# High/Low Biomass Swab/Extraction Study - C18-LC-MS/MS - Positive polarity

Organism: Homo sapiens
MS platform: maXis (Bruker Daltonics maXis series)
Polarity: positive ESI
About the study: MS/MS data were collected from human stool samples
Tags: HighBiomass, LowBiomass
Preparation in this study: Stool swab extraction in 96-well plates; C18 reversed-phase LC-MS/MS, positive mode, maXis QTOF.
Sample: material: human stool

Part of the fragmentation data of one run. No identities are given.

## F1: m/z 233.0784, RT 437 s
major (above 30% of base peak): 172.0980 / 233.0803
moderate (10-30%): 87.0446 / 97.9999 / 112.0742 / 130.0879 / 173.1023 / 175.0487 / 191.9248

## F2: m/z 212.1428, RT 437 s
major (above 30% of base peak): 149.0585 / 162.0016 / 212.1419
moderate (10-30%): 80.9433 / 105.0342 / 120.0844 / 130.0894 / 151.0634 / 170.0968 / 170.1902 / 173.1337 / 185.0844 / 189.9879

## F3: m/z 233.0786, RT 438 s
major (above 30% of base peak): 233.0771
moderate (10-30%): 87.0466 / 89.0483 / 133.0512 / 134.0760 / 148.0970 / 161.1021 / 172.0982 / 173.1057 / 174.1057 / 175.0435 / 176.9928 / 189.1093 / 191.1462 / 212.0427
minor (below 10%): 187.1296 / 188.1454 / 208.8873 / 231.2271

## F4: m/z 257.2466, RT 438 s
major (above 30% of base peak): 111.1166 / 133.0925 / 164.0809 / 177.1225 / 179.1791 / 182.0970 / 195.0749 / 205.1969 / 239.1557 / 257.2438
moderate (10-30%): 140.8990 / 164.9275 / 166.0913 / 185.1035 / 215.0322
minor (below 10%): 216.8817

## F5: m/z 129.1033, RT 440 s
major (above 30% of base peak): 85.0346 / 100.0715 / 129.1018

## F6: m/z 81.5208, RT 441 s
major (above 30% of base peak): 79.0301

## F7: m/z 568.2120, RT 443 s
major (above 30% of base peak): 87.0299 / 150.9657 / 173.1024 / 240.1084 / 241.1323 / 254.1010 / 255.1110 / 257.9866 / 269.1182 / 283.1750 / 289.0568 / 311.0705 / 312.1971 / 337.1031 / 338.1096 / 376.7034 / 378.3491 / 398.1505 / 446.0279 / 473.2148 / 523.4579
moderate (10-30%): 241.8584 / 251.1570 / 253.1365 / 297.0652 / 322.8605 / 329.9546 / 342.2043 / 350.1946 / 388.0202 / 476.1863 / 496.4147 / 511.3292 / 553.4238 / 565.2777 / 565.3723

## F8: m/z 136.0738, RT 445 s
major (above 30% of base peak): 136.0736
moderate (10-30%): 117.9567

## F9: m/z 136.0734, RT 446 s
major (above 30% of base peak): 136.0736
moderate (10-30%): 124.0514

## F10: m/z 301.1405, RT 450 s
major (above 30% of base peak): 80.9487 / 123.0790 / 157.9956 / 159.0846 / 170.1618 / 218.8537 / 223.0740 / 240.0869 / 262.1000 / 283.1703 / 301.1393

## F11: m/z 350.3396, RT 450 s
major (above 30% of base peak): 216.1474 / 224.2038 / 350.3415
moderate (10-30%): 104.0727 / 147.0849 / 169.1622 / 203.1118 / 207.9774 / 217.0808 / 237.1661 / 263.1536 / 283.1650 / 287.2411 / 305.2560 / 306.1181 / 312.9212 / 319.1950 / 321.3133 / 331.3031 / 343.9462 / 348.1958
minor (below 10%): 125.9409 / 212.1353 / 308.3135 / 317.8006 / 317.9069 / 318.3395 / 342.2374

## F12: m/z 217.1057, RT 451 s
major (above 30% of base peak): 133.9815 / 172.0993 / 173.1049 / 176.1104 / 206.0834 / 217.1051
moderate (10-30%): 87.0447 / 131.0748 / 153.1008 / 158.0729 / 158.1555 / 159.0820 / 174.1109 / 189.0190 / 204.0449 / 213.2022

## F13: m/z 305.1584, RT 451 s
major (above 30% of base peak): 249.1444 / 305.1576
moderate (10-30%): 103.0771 / 107.9702 / 130.0842 / 147.1186 / 192.0019 / 223.1421 / 263.9280 / 267.0574 / 285.2765 / 286.2780 / 286.9950 / 287.7028 / 287.8478 / 289.0735 / 303.1648
minor (below 10%): 303.1405

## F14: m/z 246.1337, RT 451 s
major (above 30% of base peak): 97.9940 / 124.0871 / 138.0741 / 172.0960 / 176.9901 / 186.1093 / 194.1346 / 204.1337 / 206.1034 / 212.1410
moderate (10-30%): 101.0624 / 187.0098 / 224.0667
minor (below 10%): 227.2565

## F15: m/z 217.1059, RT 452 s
major (above 30% of base peak): 217.1046
moderate (10-30%): 97.0183 / 102.0663 / 137.0947 / 171.0941 / 175.0935 / 176.0894 / 183.0964 / 199.1137 / 199.1558
minor (below 10%): 172.0968 / 201.8669 / 201.9517

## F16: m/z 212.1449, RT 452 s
major (above 30% of base peak): 110.0690 / 120.0823 / 130.0888 / 149.0624 / 153.0886 / 175.0356 / 195.1277 / 212.1448
moderate (10-30%): 105.0302 / 122.1236 / 150.0632 / 161.9308 / 170.0943 / 172.1698 / 195.0860 / 197.0905

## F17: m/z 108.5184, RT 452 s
major (above 30% of base peak): 88.5069 / 97.5301

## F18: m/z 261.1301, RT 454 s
major (above 30% of base peak): 261.1303
moderate (10-30%): 81.0310 / 96.0826 / 109.1033 / 184.0986 / 243.1308
minor (below 10%): 162.1283 / 183.1664 / 232.1198 / 259.0895

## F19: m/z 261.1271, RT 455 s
major (above 30% of base peak): 261.1285
moderate (10-30%): 97.1006 / 101.0624 / 120.0452 / 135.0030 / 184.0931 / 200.1277 / 202.0364 / 202.8681 / 215.1575 / 218.8536 / 229.0824
minor (below 10%): 220.8730

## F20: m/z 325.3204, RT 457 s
major (above 30% of base peak): 89.0614 / 97.1005 / 129.0997 / 155.1173 / 157.0946 / 171.1382 / 187.0968 / 239.2587 / 248.8244 / 267.1419 / 267.2722 / 285.2786 / 286.2991 / 325.3232
moderate (10-30%): 96.9478 / 107.9661 / 117.0901 / 201.1866 / 221.0030 / 224.0638 / 249.2605 / 255.1172 / 265.2443 / 269.1409 / 284.1761 / 295.8293 / 302.0062 / 303.2375 / 303.2924 / 303.3206 / 304.3013 / 309.2076 / 318.9746 / 322.0178 / 323.1748
minor (below 10%): 267.1679

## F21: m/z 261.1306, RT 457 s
major (above 30% of base peak): 261.1285
moderate (10-30%): 145.0449 / 166.9199 / 186.1219 / 203.0523 / 203.1146 / 204.9834 / 226.1520 / 231.1485 / 237.8709
minor (below 10%): 184.8195 / 237.0528

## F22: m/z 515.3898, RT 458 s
major (above 30% of base peak): 224.1086 / 515.3882
moderate (10-30%): 82.9501 / 89.0596 / 132.9870 / 155.0530 / 203.0580 / 215.0876 / 226.9510 / 229.2150 / 245.1501 / 256.8128 / 267.1616 / 270.0714 / 280.0489 / 284.0389 / 285.2666 / 303.2896 / 315.0985 / 321.2514 / 337.1075 / 341.9800 / 344.4257 / 383.9462 / 418.3471 / 454.1983 / 471.3224 / 472.8862 / 475.4491 / 482.8955 / 497.5583 / 499.2138
minor (below 10%): 227.2776 / 337.6699 / 472.2897 / 485.2007

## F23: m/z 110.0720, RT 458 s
major (above 30% of base peak): 82.0652 / 83.9399 / 93.0434 / 98.0098 / 98.0331

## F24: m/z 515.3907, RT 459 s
major (above 30% of base peak): 515.3873
moderate (10-30%): 107.9682 / 146.0355 / 149.8879 / 206.9750 / 239.2496 / 248.0067 / 285.2061 / 312.0391 / 313.1041 / 327.2156 / 338.1011 / 343.2312 / 351.2819 / 368.2848 / 370.8609 / 379.0959 / 461.6949 / 466.1785 / 471.2964 / 472.4626 / 474.1408 / 476.1907 / 496.2154 / 498.2059 / 513.1381
minor (below 10%): 169.8274 / 268.1048 / 365.1324 / 402.3029 / 433.2387 / 464.1888

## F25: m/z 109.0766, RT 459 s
major (above 30% of base peak): 98.0138 / 98.5144 / 109.0791
minor (below 10%): 97.6185

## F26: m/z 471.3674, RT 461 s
major (above 30% of base peak): 471.3657
moderate (10-30%): 133.0627 / 133.1085 / 212.1180 / 233.0750 / 235.7964 / 254.0983 / 256.9403 / 258.9296 / 260.1115 / 267.1519 / 285.2700 / 307.1556 / 356.1766 / 375.2964 / 385.8966 / 437.3163 / 442.3908 / 460.7556 / 469.1642 / 469.3826
minor (below 10%): 80.0087 / 104.8896 / 142.8717 / 225.9667 / 251.8792 / 253.9058 / 257.2527 / 327.1366 / 339.1036 / 373.0428 / 386.7094 / 469.2098

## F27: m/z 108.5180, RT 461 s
major (above 30% of base peak): 93.0568 / 98.5321

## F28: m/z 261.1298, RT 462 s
major (above 30% of base peak): 261.1313
moderate (10-30%): 119.0952 / 142.9454 / 200.9162 / 202.0987 / 243.1278 / 245.0630 / 245.0848
minor (below 10%): 106.1211 / 240.0438 / 240.2163

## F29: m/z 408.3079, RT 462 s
major (above 30% of base peak): 198.1107 / 210.1939 / 221.1765 / 250.1850 / 251.1850
moderate (10-30%): 97.0360 / 115.0916 / 124.0648 / 136.0759 / 166.1220 / 170.1385 / 178.7961 / 179.1259 / 179.9677 / 192.1343 / 204.1190 / 206.1510 / 221.2190 / 224.0699 / 229.2150 / 250.2148 / 252.0717 / 260.2076 / 266.1749 / 267.1746 / 277.2545 / 303.1408 / 323.2215 / 327.2445 / 334.2917 / 341.2231 / 348.3295 / 361.8120 / 362.3001 / 363.3491 / 391.3878

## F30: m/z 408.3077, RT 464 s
major (above 30% of base peak): 81.0175 / 192.1336 / 221.1744 / 250.1769
moderate (10-30%): 80.9523 / 82.0201 / 91.0614 / 94.0259 / 108.0410 / 153.0936 / 165.1088 / 166.1194 / 176.1078 / 178.1177 / 191.1819 / 199.1250 / 206.1501 / 207.0494 / 222.1821 / 233.0840 / 250.7539 / 251.1807 / 266.1727 / 267.1692 / 282.1455 / 289.1887 / 333.3254 / 342.8519 / 348.3665 / 350.2876 / 362.2583 / 366.4138 / 369.2354 / 376.3189 / 380.2193 / 406.2953
